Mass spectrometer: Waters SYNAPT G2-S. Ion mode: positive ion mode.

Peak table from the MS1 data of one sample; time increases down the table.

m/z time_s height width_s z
233.080 131 2.2e3 54 -
149.097 131 2.1e3 58 -
205.123 131 2.0e3 46 -
133.065 131 1.9e3 54 -
428.195 131 1.5e3 29 -
328.119 131 1.4e3 25 -
231.101 131 1.1e3 94 -
322.132 136 1.7e3 17 -
449.106 140 2.4e3 33 -
353.158 140 2.2e3 33 -
417.136 140 2.1e3 41 -
305.100 140 2.1e3 33 -
117.034 140 1.9e3 21 -
419.095 140 1.6e3 46 -
415.157 140 1.4e3 33 -
103.057 145 1.9e3 32 -
346.132 145 1.5e3 46 -
283.153 145 1.3e3 29 -
335.159 148 2.9e3 63 -
238.107 148 2.7e3 20 -
255.121 148 2.4e3 49 -
174.055 148 1.7e3 33 -
291.122 148 1.7e3 25 -
253.105 148 1.5e3 37 -
203.070 148 1.5e3 51 -
475.122 148 1.3e3 69 -
403.099 148 1.2e3 20 -
193.121 152 3.0e3 42 -
405.115 152 2.2e3 25 -
261.074 152 2.2e3 37 -
453.137 152 2.0e3 37 -
477.138 152 1.8e3 20 -
153.055 152 1.8e3 29 -
446.167 152 1.6e3 24 -
314.138 152 1.6e3 29 -
453.174 152 1.6e3 37 -
229.087 152 9.9e2 52 -
275.090 157 2.8e3 41 -
371.131 157 2.1e3 29 -
235.096 157 1.6e3 61 -
195.101 157 1.3e3 24 -
365.121 160 2.8e3 34 -
447.124 160 2.2e3 29 -
175.076 160 2.0e3 41 -
201.957 160 1.6e3 12 -
547.214 160 1.6e3 45 -
207.138 160 1.4e3 41 -
337.163 160 1.3e3 24 -
222.112 160 6.2e2 29 -
163.112 165 7.6e2 66 -
266.137 165 7.5e2 37 -
284.091 173 2.4e3 29 -
281.136 173 1.4e3 49 -
253.143 173 1.3e3 61 -
451.158 173 1.1e3 41 -
297.167 173 9.3e2 41 -
467.153 177 1.9e3 20 -
161.097 177 1.8e3 62 -
311.183 177 1.7e3 15 -
421.109 177 1.6e3 29 -
179.107 177 6.2e2 20 -
339.179 177 5.5e2 24 -
431.132 177 5.1e2 29 -
414.269 180 6.9e2 101 -
466.174 180 5.4e2 20 -
247.133 185 2.0e3 37 -
295.188 185 1.7e3 25 -
411.167 185 1.5e3 20 -
131.050 185 1.0e3 33 -
223.064 185 6.9e2 49 -
265.075 185 6.7e2 29 -
293.137 189 2.8e3 57 -
151.040 189 1.1e3 29 -
221.117 189 1.0e3 44 -
219.138 189 8.9e2 57 -
249.147 189 8.3e2 36 -
279.131 194 2.7e3 12 -
407.131 194 2.7e3 49 -
409.146 194 2.1e3 32 -
273.167 194 2.0e3 17 -
454.211 194 1.4e3 42 -
381.117 197 2.7e3 17 -
293.172 197 1.1e3 28 -
175.149 197 1.0e3 40 -
218.929 197 7.9e2 33 -
144.993 197 7.7e2 37 -
158.962 197 6.1e2 37 -
142.967 197 4.3e2 25 -
209.080 202 2.6e3 20 -
450.178 202 2.3e3 28 -
371.167 202 1.2e3 36 -
369.115 202 1.0e3 17 -
167.918 202 8.3e2 42 -
303.115 202 8.0e2 25 -
117.935 202 5.6e2 33 -
141.959 202 4.5e2 25 -
140.069 205 2.3e3 52 -
229.141 205 1.6e3 25 -
447.196 205 1.3e3 28 -
225.124 205 8.9e2 42 -
245.895 205 8.5e2 45 -
305.186 209 2.2e3 49 -
321.098 209 9.3e2 29 -
427.231 209 7.1e2 15 -
393.118 214 2.6e3 12 -
401.142 214 1.7e3 20 -
271.152 214 1.6e3 29 -
141.070 217 2.8e3 22 -
143.086 217 2.7e3 25 -
173.079 217 2.5e3 13 -
145.065 217 2.3e3 29 -
349.075 217 2.1e3 24 -
165.070 217 1.8e3 29 -
355.135 217 1.5e3 32 -
333.102 217 1.2e3 17 -
165.055 217 1.2e3 24 -
309.167 217 1.0e3 40 -
167.975 217 1.0e3 22 -
279.121 217 9.5e2 82 -
110.976 217 9.3e2 57 -
485.156 217 6.1e2 22 -
229.084 222 2.9e3 29 -
193.121 222 2.8e3 20 -
189.092 222 2.5e3 36 -
497.128 222 2.3e3 17 -
187.112 226 2.9e3 17 -
425.144 226 2.8e3 20 1
269.135 226 2.5e3 20 -
481.131 226 2.4e3 29 -
179.054 226 2.2e3 20 -
157.102 226 2.2e3 20 -
152.987 226 2.2e3 25 -
277.052 226 2.1e3 20 -
174.013 226 1.8e3 17 -
843.296 226 1.7e3 45 -
130.077 226 1.5e3 17 -
349.097 226 1.1e3 25 -
191.144 226 1.1e3 33 -
278.059 226 1.1e3 20 -
170.997 226 1.0e3 36 -
196.976 226 1.0e3 29 -
318.055 226 7.6e2 33 -
416.121 230 2.6e3 12 -
159.029 230 2.3e3 20 -
455.087 230 1.5e3 25 -
438.116 230 1.5e3 37 -
171.081 230 1.2e3 57 -
181.050 230 1.1e3 17 -
837.258 230 1.0e3 41 -
342.054 230 8.9e2 37 -
116.059 230 8.4e2 45 -
471.182 234 2.4e3 24 -
152.049 234 1.5e3 24 -
214.987 234 9.7e2 79 -
404.054 234 9.0e2 29 -
495.184 237 2.2e3 24 -
479.089 237 1.2e3 44 -
448.043 237 1.2e3 29 -
174.044 237 7.1e2 15 -
132.082 237 6.9e2 29 -
430.033 242 2.7e3 25 -
355.115 242 2.6e3 15 -
409.147 242 2.4e3 20 -
341.100 242 2.2e3 24 -
145.041 242 2.0e3 25 -
133.065 242 2.0e3 17 -
201.091 242 2.0e3 20 -
354.228 242 1.8e3 33 -
625.210 242 1.6e3 33 -
439.098 242 1.3e3 37 -
182.042 242 1.3e3 25 -
356.034 242 1.3e3 25 -
257.049 242 1.2e3 32 -
526.088 242 1.2e3 29 -
235.095 242 1.1e3 37 -
330.055 242 1.1e3 25 -
286.052 242 1.0e3 37 -
287.089 242 8.8e2 36 -
195.088 242 7.6e2 151 -
381.119 242 6.2e2 25 -
413.142 246 2.8e3 20 -
399.163 246 2.1e3 45 -
232.997 246 1.3e3 37 -
267.118 246 1.1e3 40 -
631.194 251 2.7e3 17 2
105.070 251 2.5e3 24 -
231.138 251 2.4e3 37 -
257.117 251 2.0e3 29 -
409.183 251 1.9e3 24 -
229.123 251 1.9e3 25 -
123.081 251 1.6e3 25 -
469.062 251 1.5e3 41 -
473.175 251 1.4e3 17 -
153.070 251 1.4e3 17 -
279.053 251 1.3e3 29 -
113.024 251 1.2e3 54 -
215.073 251 1.0e3 33 -
183.117 251 9.6e2 41 -
121.102 251 6.6e2 37 -
161.133 251 5.4e2 65 -
207.138 251 5.0e2 37 -
261.079 254 2.9e3 13 -
292.038 254 2.3e3 17 -
195.138 254 2.1e3 12 -
138.034 254 2.1e3 13 -
147.039 254 1.8e3 17 -
469.205 254 1.7e3 29 -
451.154 254 1.2e3 24 -
246.034 254 9.1e2 37 -
473.076 254 7.8e2 29 -
293.104 254 7.6e2 29 -
182.058 254 6.6e2 100 -
335.093 259 1.8e3 24 -
387.163 259 1.3e3 45 -
403.089 263 2.4e3 33 -
147.117 263 1.9e3 29 -
453.104 263 1.8e3 33 -
301.161 263 1.7e3 20 -
219.138 263 1.6e3 42 -
175.113 263 1.0e3 33 -
109.102 263 8.0e2 37 -
203.069 263 6.4e2 12 -
379.099 266 2.7e3 20 -
457.204 266 2.4e3 23 -
411.162 271 2.9e3 16 -
419.131 271 2.7e3 16 -
235.133 271 2.6e3 20 -
405.115 271 1.2e3 36 -
236.939 271 1.0e3 125 -
214.918 271 9.0e2 77 -
551.247 271 8.8e2 25 -
166.959 271 5.4e2 93 -
286.108 271 2.8e2 33 -
291.119 274 2.0e3 20 -
405.119 274 9.0e2 42 -
307.152 274 8.3e2 37 -
147.080 274 8.1e2 32 -
247.097 274 6.9e2 28 -
114.972 274 6.3e2 85 -
413.142 279 1.9e3 16 -
144.993 279 1.1e3 101 -
471.182 279 5.3e2 33 -
451.192 279 4.2e2 23 -
135.993 279 3.5e2 61 -
445.109 279 2.8e2 16 -
165.091 283 2.7e3 20 -
371.167 283 2.0e3 20 -
307.116 283 2.0e3 32 -
121.066 283 1.9e3 32 -
385.147 283 1.6e3 20 -
191.941 283 1.5e3 101 -
208.944 283 1.4e3 108 -
136.932 283 1.2e3 93 -
201.956 283 5.8e2 85 -
402.040 283 4.6e2 25 -
129.015 283 3.8e2 45 -
207.110 283 3.2e2 33 -
443.130 287 2.5e3 15 -
261.079 287 1.7e3 20 -
163.077 287 1.4e3 20 -
370.223 287 1.3e3 23 -
151.923 287 1.2e3 93 -
203.108 287 1.1e3 23 -
335.148 287 7.7e2 28 -
116.976 287 5.5e2 64 -
263.128 287 4.1e2 40 -
101.941 287 3.0e2 56 -
150.916 287 2.8e2 36 -
151.076 291 2.9e3 20 -
209.117 291 2.8e3 16 -
465.142 291 2.6e3 33 -
271.207 291 2.4e3 20 -
177.055 291 1.2e3 15 -
317.212 291 1.0e3 36 -
423.160 291 9.4e2 28 -
138.964 291 7.1e2 155 -
421.110 291 5.6e2 35 -
411.235 291 4.1e2 33 -
287.917 291 3.5e2 69 -
289.103 294 1.6e3 20 -
473.237 294 1.4e3 36 -
102.014 294 1.0e3 165 -
141.959 294 7.1e2 117 -
159.957 294 6.1e2 167 -
110.009 294 4.1e2 80 -
407.131 299 2.1e3 16 -
419.133 299 1.9e3 33 -
125.987 299 1.1e3 184 -
117.935 299 7.9e2 89 -
158.962 299 7.5e2 100 -
142.967 299 6.9e2 122 -
156.890 299 3.9e2 72 -
247.893 299 3.6e2 56 -
193.917 299 3.2e2 64 -
192.923 299 3.0e2 15 -
498.145 302 2.3e3 16 -
245.895 302 2.0e3 80 -
455.189 302 1.7e3 36 -
167.918 302 1.6e3 106 -
133.066 302 1.5e3 32 -
218.929 302 1.4e3 88 -
269.912 302 7.1e2 78 -
209.928 302 7.0e2 76 -
282.119 302 6.3e2 33 -
197.915 302 5.8e2 28 -
239.958 302 5.4e2 52 -
227.884 302 5.2e2 72 -
149.908 302 4.2e2 76 -
150.915 302 3.7e2 61 -
111.969 302 3.1e2 61 -
307.860 302 2.5e2 43 -
123.081 307 2.9e3 21 -
229.123 307 2.6e3 32 -
288.218 307 2.1e3 20 -
203.107 307 1.5e3 20 -
483.119 307 7.6e2 28 -
237.936 307 5.1e2 72 -
279.866 307 4.8e2 48 -
425.142 311 1.5e3 16 -
250.900 311 1.3e3 98 -
112.956 311 1.3e3 117 -
171.150 311 6.4e2 170 -
410.152 311 3.1e2 48 -
134.943 311 2.8e2 53 -
223.095 315 2.8e3 15 -
217.084 315 2.7e3 20 -
317.139 315 1.9e3 20 -
163.076 315 1.7e3 28 -
239.060 315 1.4e3 45 -
126.972 315 1.3e3 203 -
341.121 315 1.3e3 20 -
192.949 315 9.0e2 118 -
331.210 315 7.2e2 28 -
195.118 315 3.0e2 16 -
166.934 315 2.7e2 33 -
359.080 319 2.2e3 23 -
115.055 319 2.0e3 16 -
437.125 319 7.8e2 32 -
286.921 319 6.5e2 76 -
461.142 319 6.4e2 36 -
511.117 319 5.3e2 36 -
412.165 319 4.9e2 20 -
159.080 319 4.5e2 20 -
188.938 319 4.1e2 36 -
455.181 322 2.7e3 28 -
345.134 322 2.4e3 28 -
327.123 322 2.0e3 20 -
219.060 322 2.0e3 28 -
253.123 322 1.8e3 16 -
199.112 322 1.7e3 15 -
227.128 322 1.7e3 12 -
391.123 322 1.6e3 16 -
409.021 322 1.4e3 15 -
265.124 322 1.3e3 20 -
419.104 322 1.3e3 28 -
271.134 322 1.1e3 32 -
505.101 322 9.3e2 20 -
167.975 322 7.5e2 28 -
425.118 322 5.3e2 23 -
213.127 322 5.2e2 16 -
306.190 322 5.2e2 33 -
199.181 322 4.4e2 40 -
222.960 322 3.2e2 41 -
285.185 327 1.5e3 28 -
130.967 327 1.1e3 158 -
393.150 327 1.1e3 33 -
209.939 327 1.0e3 117 -
181.934 327 8.9e2 113 -
245.076 327 8.6e2 45 -
309.937 327 6.6e2 80 -
179.064 327 4.3e2 41 -
168.102 327 4.1e2 28 -
184.886 327 4.1e2 76 -
441.109 327 4.0e2 36 -
266.916 327 3.0e2 33 -
345.181 331 2.0e3 25 -
503.225 331 6.6e2 33 -
179.991 331 5.6e2 89 -
373.147 331 4.9e2 28 -
130.050 335 1.0e3 25 -
261.130 335 4.2e2 85 -
193.131 335 3.1e2 36 -
369.152 339 2.3e3 33 -
434.067 339 2.1e3 16 -
152.986 339 2.0e3 37 -
435.070 339 1.3e3 21 -
107.050 339 1.3e3 13 -
345.190 339 1.2e3 24 -
167.036 339 7.9e2 25 -
154.967 339 4.7e2 45 -
149.060 344 9.1e2 32 -
183.117 347 2.8e3 17 -
165.070 347 1.6e3 58 -
196.976 347 1.2e3 58 -
205.087 347 9.7e2 37 -
141.019 347 6.9e2 37 -
232.997 351 2.0e3 20 -
311.148 351 1.6e3 29 -
342.135 351 1.3e3 29 -
479.149 351 6.3e2 29 -
